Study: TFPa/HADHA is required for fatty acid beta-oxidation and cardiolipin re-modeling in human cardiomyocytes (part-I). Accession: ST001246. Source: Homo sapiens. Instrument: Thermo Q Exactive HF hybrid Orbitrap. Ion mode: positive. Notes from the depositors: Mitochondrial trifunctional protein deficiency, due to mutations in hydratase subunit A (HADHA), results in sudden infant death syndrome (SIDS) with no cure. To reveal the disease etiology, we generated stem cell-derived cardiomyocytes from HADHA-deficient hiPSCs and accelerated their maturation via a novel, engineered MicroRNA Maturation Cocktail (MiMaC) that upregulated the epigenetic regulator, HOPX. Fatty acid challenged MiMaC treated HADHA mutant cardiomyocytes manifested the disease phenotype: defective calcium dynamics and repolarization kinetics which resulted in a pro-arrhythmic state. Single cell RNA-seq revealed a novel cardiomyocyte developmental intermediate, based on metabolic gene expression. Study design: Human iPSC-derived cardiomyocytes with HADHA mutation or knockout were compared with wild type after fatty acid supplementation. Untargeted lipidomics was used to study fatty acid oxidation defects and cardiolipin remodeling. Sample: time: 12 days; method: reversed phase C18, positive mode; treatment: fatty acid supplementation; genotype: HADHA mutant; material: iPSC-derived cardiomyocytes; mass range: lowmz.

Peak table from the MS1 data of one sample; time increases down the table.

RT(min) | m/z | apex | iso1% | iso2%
7.38 | 156.1131 | 1.5e6 | - | -
7.38 | 532.4390 | 3.0e5 | - | -
7.39 | 131.1624 | 2.6e6 | - | -
7.39 | 642.6042 | 2.5e6 | 47 | -
7.39 | 655.5981 | 3.5e5 | - | -
7.39 | 688.5182 | 3.1e5 | - | -
7.39 | 198.1766 | 2.2e5 | - | -
7.41 | 721.5964 | 4.7e5 | 55 | -
7.43 | 605.5499 | 9.8e5 | 50 | 7
7.43 | 668.6191 | 6.1e5 | 39 | -
7.43 | 164.1362 | 3.6e5 | - | -
7.43 | 152.0473 | 3.1e5 | - | -
7.43 | 724.6809 | 5.4e5 | 44 | -
7.43 | 339.2893 | 4.1e5 | 15 | -
7.43 | 661.5167 | 3.7e5 | 41 | -
7.43 | 214.0697 | 2.6e5 | - | -
7.44 | 141.0004 | 3.0e6 | - | -
7.44 | 156.1131 | 1.1e6 | - | -
7.44 | 130.1613 | 3.9e5 | - | -
7.44 | 710.6656 | 3.6e5 | 49 | -
7.45 | 703.5020 | 2.7e5 | - | -
7.46 | 671.5598 | 9.4e5 | 43 | 16
7.46 | 666.6030 | 1.4e6 | 52 | -
7.46 | 828.6474 | 3.1e5 | 60 | -
7.47 | 580.6026 | 9.3e5 | - | -
7.47 | 693.6665 | 4.9e5 | - | -
7.47 | 817.7156 | 3.9e5 | 57 | -
7.47 | 707.6783 | 2.7e5 | 47 | -
7.48 | 686.5852 | 4.1e5 | - | -
7.49 | 269.2262 | 3.0e6 | 20 | -
7.49 | 749.7491 | 1.7e6 | 57 | 12
7.49 | 834.6790 | 1.6e6 | 59 | -
7.49 | 812.6972 | 1.4e6 | 58 | 17
7.49 | 692.6663 | 1.1e6 | - | -
7.49 | 706.6820 | 5.2e5 | - | -
7.49 | 728.5692 | 4.7e5 | 42 | 46
7.49 | 802.6320 | 4.0e5 | 64 | -
7.49 | 581.6060 | 4.0e5 | - | -
7.49 | 721.7179 | 3.9e5 | 60 | -
7.49 | 162.1541 | 3.0e5 | - | -
7.50 | 709.7182 | 1.1e6 | 45 | 12
7.50 | 948.7620 | 2.5e5 | 50 | -
7.50 | 794.6872 | 2.4e5 | 59 | -
7.51 | 624.6278 | 2.7e6 | 45 | 8
7.52 | 604.6024 | 2.5e6 | 48 | -
7.52 | 719.7387 | 8.3e5 | 52 | -
7.52 | 723.7331 | 5.1e5 | 61 | -
7.52 | 666.6503 | 2.9e5 | 60 | -
7.52 | 836.6856 | 2.4e5 | - | -
7.52 | 733.7540 | 2.4e5 | - | -
7.53 | 632.6336 | 3.0e6 | 48 | -
7.54 | 131.1623 | 2.6e6 | - | -
7.54 | 214.0705 | 3.7e5 | - | -
7.55 | 634.6402 | 3.7e5 | - | -
7.56 | 654.6155 | 7.3e5 | 57 | 14
7.56 | 693.7226 | 6.3e5 | 56 | -
7.56 | 707.7385 | 2.2e5 | 51 | -
7.57 | 606.6182 | 2.8e6 | 45 | 12
7.57 | 214.0800 | 9.5e5 | - | -
7.57 | 628.6001 | 7.4e5 | 41 | -
7.57 | 369.3516 | 2.4e5 | - | -
7.57 | 135.0838 | 5.4e5 | - | -
7.58 | 125.1073 | 3.7e5 | - | -
7.59 | 830.6997 | 9.5e5 | 58 | 16
7.59 | 653.5481 | 2.8e5 | 55 | -
7.59 | 691.4181 | 2.2e5 | 48 | -
7.61 | 150.0266 | 2.2e6 | - | -
7.63 | 214.1011 | 8.8e5 | - | -
7.64 | 214.0739 | 4.2e5 | - | -
7.64 | 214.1087 | 2.5e5 | - | -
7.65 | 804.6835 | 2.7e5 | - | -
7.66 | 214.0703 | 2.2e5 | - | -
7.69 | 150.0267 | 2.9e6 | - | -
7.69 | 633.5429 | 2.3e6 | 41 | 8
7.69 | 628.5872 | 7.4e5 | - | -
7.69 | 593.5500 | 5.8e5 | 52 | -
7.69 | 655.5638 | 4.0e5 | 37 | -
7.69 | 579.2926 | 3.7e5 | - | -
7.69 | 723.5895 | 2.5e5 | 37 | -
7.69 | 213.2313 | 2.2e5 | - | -
7.70 | 214.1011 | 8.7e5 | - | -
7.70 | 279.1770 | 3.0e5 | - | -
7.71 | 279.1735 | 2.5e5 | - | -
7.71 | 629.5906 | 3.4e5 | - | -
7.71 | 672.6261 | 2.9e5 | 48 | -
7.72 | 524.4587 | 1.4e6 | 49 | 12
7.72 | 650.6437 | 3.9e5 | 47 | -
7.72 | 674.6081 | 3.3e5 | - | -
7.72 | 679.5637 | 2.9e5 | - | -
7.72 | 130.1642 | 2.7e5 | - | -
7.73 | 786.6372 | 5.1e5 | - | -
7.73 | 547.4485 | 4.3e5 | - | -
7.73 | 269.2434 | 4.7e5 | - | -
7.73 | 624.6282 | 2.5e5 | - | -
7.76 | 692.6190 | 2.1e6 | 39 | 10
7.76 | 697.5745 | 1.6e6 | 43 | 12
7.76 | 156.1131 | 1.2e6 | - | -
7.76 | 573.4643 | 1.1e6 | 52 | -
7.76 | 189.1637 | 7.5e5 | 9 | -
7.76 | 551.4785 | 6.5e5 | 22 | -
